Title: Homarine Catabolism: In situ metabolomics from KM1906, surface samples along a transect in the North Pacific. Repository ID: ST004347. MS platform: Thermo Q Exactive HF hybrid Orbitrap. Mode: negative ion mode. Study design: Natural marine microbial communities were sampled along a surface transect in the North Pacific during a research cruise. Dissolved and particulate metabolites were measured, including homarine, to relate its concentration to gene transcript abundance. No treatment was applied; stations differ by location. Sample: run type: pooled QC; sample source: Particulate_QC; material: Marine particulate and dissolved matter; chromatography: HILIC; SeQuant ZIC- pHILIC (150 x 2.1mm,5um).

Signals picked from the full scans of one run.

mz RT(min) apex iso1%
94.029 2.06 6.8e4 -
72.992 2.06 6.3e4 -
336.327 2.07 3.0e5 -
138.019 2.07 2.4e5 -
344.977 2.07 9.1e4 -
189.113 2.07 7.5e4 -
82.029 2.09 2.9e5 -
145.051 2.09 2.6e5 -
65.997 2.09 2.4e5 -
134.035 2.09 1.6e5 -
95.024 2.09 1.4e5 -
164.035 2.09 1.0e5 -
113.060 2.09 8.6e4 -
101.023 2.09 8.0e4 -
122.071 2.09 6.9e4 -
137.035 2.09 6.7e4 -
215.140 2.11 1.9e5 -
169.066 2.11 1.1e5 -
318.149 2.11 6.5e4 -
227.109 2.12 1.4e5 -
123.901 2.12 7.4e4 -
63.961 2.12 6.0e4 -
114.935 2.14 1.9e5 -
327.135 2.14 1.1e5 -
112.998 2.14 9.3e4 -
401.240 2.14 8.8e4 -
134.972 2.14 6.7e4 -
401.158 2.15 9.9e4 -
181.991 2.15 8.9e4 -
339.904 2.15 8.1e4 -
157.086 2.17 2.0e5 -
620.993 2.17 1.7e5 -
622.989 2.17 1.7e5 -
155.071 2.17 1.1e5 -
135.044 2.18 2.8e5 -
214.145 2.18 1.5e5 -
193.087 2.20 8.3e4 -
265.157 2.20 6.0e4 -
357.215 2.22 1.7e5 -
531.055 2.22 1.2e5 -
149.000 2.22 1.0e5 -
109.065 2.22 9.9e4 -
217.108 2.22 8.0e4 -
88.039 2.22 7.6e4 -
107.049 2.22 6.6e4 -
316.188 2.23 1.2e5 -
173.081 2.23 1.2e5 -
529.057 2.23 9.4e4 -
181.086 2.23 7.5e4 -
293.151 2.25 3.9e5 -
115.039 2.25 2.2e5 -
546.257 2.25 1.7e5 -
227.140 2.25 1.7e5 -
167.087 2.25 1.6e5 -
286.177 2.25 1.3e5 -
75.961 2.25 1.0e5 -
127.039 2.25 7.9e4 -
272.162 2.26 2.6e5 -
185.081 2.26 2.6e5 -
163.076 2.26 2.6e5 -
225.161 2.26 1.7e5 -
151.039 2.26 1.4e5 -
387.225 2.26 1.0e5 -
241.073 2.26 9.4e4 -
127.075 2.26 8.8e4 -
302.172 2.28 2.8e5 -
373.209 2.28 2.6e5 -
343.199 2.28 2.5e5 -
265.120 2.28 2.4e5 -
143.070 2.28 2.1e5 -
169.086 2.28 2.0e5 -
141.055 2.28 1.5e5 -
199.097 2.28 1.4e5 -
247.119 2.28 1.3e5 -
171.066 2.28 1.3e5 -
461.117 2.28 1.2e5 -
157.050 2.28 1.1e5 -
215.092 2.28 1.1e5 -
212.016 2.28 1.1e5 -
99.044 2.28 1.1e5 -
423.143 2.28 1.1e5 -
458.263 2.28 9.6e4 -
105.045 2.28 9.6e4 -
383.208 2.28 9.6e4 -
125.060 2.28 9.5e4 -
428.252 2.28 9.5e4 -
203.092 2.28 9.2e4 -
187.061 2.28 7.3e4 -
350.173 2.28 6.8e4 -
159.066 2.28 6.0e4 -
227.092 2.28 5.3e4 -
121.075 2.29 3.7e5 -
243.160 2.29 3.1e5 -
187.108 2.29 2.6e5 -
61.001 2.29 2.6e5 -
312.171 2.29 2.4e5 -
258.146 2.29 1.8e5 -
129.055 2.29 1.7e5 -
122.071 2.29 1.3e5 -
171.024 2.29 1.1e5 -
76.990 2.31 1.2e5 -
117.055 2.31 1.0e5 -
133.991 2.31 1.0e5 -
471.943 2.31 9.8e4 -
288.157 2.31 9.5e4 -
251.104 2.31 7.8e4 -
186.113 2.32 4.3e5 -
219.175 2.36 6.0e4 -
211.912 2.37 1.8e5 -
169.098 2.37 1.2e5 -
170.996 2.37 9.7e4 -
195.906 2.37 8.4e4 -
134.046 2.37 7.3e4 -
215.083 2.37 5.5e4 -
61.017 2.39 2.1e5 -
300.980 2.39 1.4e5 -
87.008 2.39 6.6e4 -
135.035 2.39 4.9e4 -
90.970 2.40 2.7e5 -
123.055 2.40 1.6e5 -
155.946 2.40 1.3e5 -
156.943 2.40 1.0e5 -
164.035 2.40 6.1e4 -
232.924 2.42 3.3e5 -
134.960 2.42 1.5e5 -
248.080 2.42 5.9e4 -
137.986 2.42 5.3e4 -
174.954 2.44 1.6e5 -
168.049 2.44 1.2e5 -
140.965 2.44 8.7e4 -
234.921 2.44 5.3e4 -
112.998 2.44 5.1e4 -
212.019 2.47 1.2e5 -
560.876 2.47 9.5e4 -
134.972 2.47 8.2e4 -
337.907 2.48 3.7e5 -
114.935 2.48 3.3e5 -
310.902 2.48 1.8e5 -
376.934 2.48 1.0e5 -
126.986 2.48 9.6e4 -
79.956 2.48 5.9e4 -
339.904 2.50 1.5e5 -
182.012 2.50 1.3e5 -
124.021 2.50 4.8e4 -
158.016 2.51 5.4e4 -
171.066 2.51 4.8e4 -
123.901 2.53 1.3e5 -
269.249 2.53 5.8e4 -
169.086 2.53 5.1e4 -
116.933 2.54 1.7e5 -
98.955 2.54 6.2e4 -
226.072 2.54 5.8e4 -
114.935 2.56 3.8e5 -
173.957 2.56 2.2e5 -
292.892 2.57 1.4e5 -
298.957 2.57 1.0e5 -
122.966 2.57 5.2e4 -
71.013 2.59 5.3e4 -
337.331 2.59 5.2e4 -
130.040 2.61 6.1e4 -
288.909 2.62 8.8e4 -
99.044 2.62 6.3e4 -
123.957 2.62 5.0e4 -
111.019 2.62 4.7e4 -
227.106 2.64 1.2e5 -
95.024 2.64 7.7e4 -
107.035 2.65 3.3e5 -
91.029 2.65 2.5e5 -
145.051 2.65 1.8e5 -
82.040 2.65 1.8e5 -
239.140 2.65 1.6e5 -
120.056 2.65 1.5e5 -
211.278 2.65 1.5e5 -
134.035 2.65 1.0e5 -
112.998 2.65 9.3e4 -
110.035 2.65 4.9e4 -
61.017 2.67 2.0e5 -
212.240 2.67 1.2e5 -
211.911 2.68 3.4e5 -
248.080 2.68 9.4e4 -
94.930 2.68 7.2e4 -
94.029 2.68 7.1e4 -
326.188 2.68 5.5e4 -
212.235 2.70 3.1e5 -
258.098 2.70 1.1e5 -
95.028 2.70 7.9e4 -
146.024 2.70 7.1e4 -
192.981 2.73 4.1e5 -
80.011 2.73 9.4e4 -
277.060 2.74 1.6e5 -
379.027 2.74 6.3e4 -
68.013 2.76 1.5e5 -
81.045 2.76 9.9e4 -
140.965 2.76 7.6e4 -
221.154 2.76 7.3e4 -
93.020 2.76 5.7e4 -
241.083 2.77 2.7e5 -
88.039 2.77 9.0e4 -
215.083 2.77 9.0e4 -
111.019 2.77 6.1e4 -
